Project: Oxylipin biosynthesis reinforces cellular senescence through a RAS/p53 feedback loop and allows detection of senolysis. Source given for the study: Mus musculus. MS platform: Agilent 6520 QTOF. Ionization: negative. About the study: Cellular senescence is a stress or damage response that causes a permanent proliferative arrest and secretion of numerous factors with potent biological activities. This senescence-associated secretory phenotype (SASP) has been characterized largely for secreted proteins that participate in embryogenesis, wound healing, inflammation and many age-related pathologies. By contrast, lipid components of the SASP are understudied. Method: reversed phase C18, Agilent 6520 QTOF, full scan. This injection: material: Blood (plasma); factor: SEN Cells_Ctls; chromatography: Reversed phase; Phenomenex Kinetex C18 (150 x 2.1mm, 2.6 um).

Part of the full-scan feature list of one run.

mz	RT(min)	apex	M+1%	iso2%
815.412	17.49	8.0e2	-	-
383.232	17.49	7.7e2	-	-
111.080	17.50	1.3e3	-	-
343.208	17.50	1.2e3	-	-
155.105	17.52	1.1e3	-	-
303.231	17.52	1.0e3	-	-
155.068	17.52	9.6e2	-	-
788.539	17.54	1.0e3	65	-
723.378	17.54	9.4e2	-	-
783.416	17.54	8.8e2	-	-
799.421	17.54	7.8e2	-	-
169.086	17.55	1.0e3	-	-
123.081	17.57	8.4e2	-	-
151.111	17.57	8.0e2	-	-
325.233	17.59	1.1e3	-	-
731.364	17.59	9.7e2	-	-
729.374	17.59	8.9e2	-	-
849.430	17.59	7.9e2	-	-
293.204	17.60	9.5e2	-	-
281.248	17.62	1.6e3	-	-
983.020	17.64	8.1e2	-	-
329.261	17.64	8.0e2	-	-
411.300	17.64	7.9e2	-	-
217.005	17.65	8.2e2	-	-
303.227	17.67	1.2e3	-	-
301.165	17.69	2.1e3	-	-
339.254	17.69	1.5e3	-	-
814.557	17.70	1.3e3	-	-
284.932	17.72	8.5e2	-	-
703.354	17.74	1.1e3	-	-
864.570	17.74	1.0e3	-	-
155.071	17.76	1.2e3	-	-
145.050	17.77	9.0e2	-	-
733.355	17.79	9.3e2	-	-
558.339	17.79	8.8e2	-	-
789.401	17.79	8.3e2	-	-
185.190	17.84	2.3e3	-	-
715.364	17.84	1.1e3	-	-
641.352	17.84	1.1e3	-	-
625.347	17.84	9.5e2	-	-
883.458	17.84	8.2e2	-	-
295.222	17.86	1.4e3	-	-
601.361	17.86	1.3e3	-	-
327.244	17.86	1.1e3	-	-
153.091	17.87	1.3e3	-	-
155.106	17.87	1.0e3	-	-
768.551	17.87	8.4e2	-	-
217.002	17.94	1.7e3	-	-
285.032	17.94	1.5e3	-	-
425.302	17.94	1.1e3	-	-
751.539	17.94	7.8e2	-	-
325.226	17.96	1.2e3	-	-
357.238	17.97	9.7e2	-	-
864.576	17.99	1.2e3	-	-
498.912	17.99	1.1e3	-	-
453.286	17.99	9.5e2	-	-
485.271	17.99	9.1e2	-	-
785.420	17.99	8.8e2	-	-
651.353	17.99	8.7e2	-	-
101.003	18.01	1.2e3	-	-
241.149	18.01	8.2e2	-	-
221.155	18.02	1.1e3	-	-
133.056	18.02	7.9e2	-	-
143.072	18.02	7.7e2	-	-
788.538	18.04	1.2e3	-	-
770.864	18.04	9.0e2	-	-
776.560	18.04	8.4e2	-	-
268.955	18.06	1.2e3	-	-
139.109	18.08	1.2e3	-	-
125.060	18.08	1.2e3	-	-
239.197	18.08	8.2e2	-	-
667.366	18.09	1.4e3	-	-
689.358	18.09	9.3e2	-	-
717.527	18.11	7.7e2	-	-
343.227	18.13	1.8e3	-	-
109.065	18.13	8.4e2	-	-
768.543	18.13	7.8e2	-	-
817.421	18.14	1.2e3	-	-
783.414	18.14	9.0e2	-	-
321.223	18.16	1.1e3	-	-
145.051	18.16	9.6e2	-	-
465.319	18.16	8.2e2	-	-
141.051	18.18	1.5e3	-	-
279.230	18.18	1.5e3	-	-
319.228	18.18	1.1e3	-	-
111.078	18.18	1.0e3	-	-
101.008	18.18	7.7e2	-	-
741.517	18.18	7.6e2	-	-
298.239	18.19	1.3e3	-	-
665.356	18.19	9.9e2	-	-
773.408	18.19	7.9e2	-	-
321.177	18.19	7.9e2	-	-
141.090	18.21	1.4e3	-	-
127.072	18.23	1.3e3	-	-
143.034	18.23	9.9e2	-	-
83.015	18.23	8.9e2	-	-
817.409	18.24	1.4e3	-	-
788.534	18.26	1.2e3	-	-
155.071	18.26	1.0e3	-	-
131.072	18.26	8.3e2	-	-
683.366	18.29	1.4e3	-	-
498.918	18.29	1.0e3	-	-
311.094	18.29	8.6e2	-	-
797.417	18.29	7.9e2	-	-
125.096	18.31	2.1e3	-	-
281.250	18.33	1.8e3	-	-
473.288	18.33	1.3e3	-	-
775.548	18.33	9.8e2	-	-
143.068	18.33	8.2e2	-	-
441.298	18.34	9.3e2	-	-
589.277	18.34	9.2e2	-	-
815.562	18.34	9.0e2	-	-
865.573	18.34	8.8e2	-	-
251.150	18.36	1.5e3	-	-
157.086	18.38	1.0e3	-	-
284.933	18.38	8.7e2	-	-
197.963	18.38	7.9e2	-	-
381.211	18.40	1.8e3	-	-
217.002	18.40	1.5e3	-	-
361.258	18.40	1.5e3	-	-
298.190	18.40	1.2e3	-	-
673.360	18.40	1.1e3	-	-
80.966	18.41	9.9e2	-	-
88.988	18.41	8.6e2	-	-
95.050	18.43	1.0e3	-	-
137.060	18.43	7.6e2	-	-
417.318	18.45	1.5e3	-	-
775.569	18.45	1.5e3	-	-
713.368	18.45	1.2e3	-	-
217.005	18.45	1.1e3	-	-
378.917	18.45	8.3e2	-	-
281.247	18.48	1.8e3	-	-
226.225	18.48	1.5e3	-	-
751.538	18.48	8.7e2	-	-
501.302	18.50	8.9e2	-	-
815.553	18.50	8.8e2	-	-
409.290	18.50	8.6e2	-	-
251.149	18.51	1.9e3	-	-
423.311	18.51	8.2e2	-	-
303.232	18.53	1.7e3	-	-
85.065	18.53	1.3e3	-	-
435.177	18.55	2.2e3	-	-
814.557	18.55	1.7e3	-	-
785.433	18.55	1.3e3	-	-
651.496	18.55	1.3e3	-	-
868.602	18.55	9.6e2	-	-
339.233	18.55	7.8e2	-	-
139.075	18.56	1.3e3	-	-
1112.985	18.58	1.1e3	-	-
327.232	18.58	9.7e2	-	-
167.072	18.58	9.5e2	-	-
743.544	18.58	9.4e2	-	-
362.941	18.60	1.7e3	-	-
269.217	18.60	1.2e3	-	-
321.174	18.60	1.1e3	-	-
141.053	18.61	1.5e3	-	-
153.092	18.61	1.3e3	-	-
157.051	18.61	8.3e2	-	-
1055.949	18.63	1.6e3	-	-
741.513	18.63	7.6e2	-	-
285.183	18.65	1.2e3	-	-
229.177	18.65	1.2e3	-	-
257.171	18.65	1.1e3	-	-
309.194	18.65	1.0e3	-	-
781.414	18.65	8.7e2	-	-
382.208	18.65	8.6e2	-	-
741.403	18.65	8.5e2	-	-
169.086	18.66	1.4e3	-	-
425.314	18.66	1.1e3	-	-
345.237	18.66	8.5e2	-	-
717.522	18.68	8.4e2	-	-
200.120	18.70	1.1e3	-	-
143.035	18.73	9.3e2	-	-
702.548	18.73	8.4e2	-	-
723.513	18.75	1.5e3	40	-
657.372	18.75	1.3e3	-	-
449.197	18.75	1.0e3	-	-
227.197	18.75	9.7e2	-	-
249.185	18.75	9.1e2	-	-
673.358	18.75	8.8e2	-	-
139.077	18.77	1.8e3	-	-
129.088	18.77	8.6e2	-	-
157.085	18.78	1.1e3	-	-
170.943	18.78	1.1e3	-	-
217.003	18.80	1.3e3	-	-
498.918	18.80	1.0e3	-	-
378.916	18.80	9.3e2	-	-
295.225	18.82	8.2e2	-	-
155.070	18.83	1.3e3	-	-
751.544	18.83	1.1e3	-	-
155.105	18.83	1.1e3	-	-
362.940	18.85	1.8e3	-	-
233.154	18.85	1.6e3	-	-
788.540	18.85	1.4e3	-	-
371.204	18.85	1.3e3	-	-
277.180	18.85	9.4e2	-	-
499.268	18.85	8.3e2	-	-
101.004	18.87	1.2e3	-	-
221.154	18.87	8.7e2	-	-
381.295	18.87	8.7e2	-	-
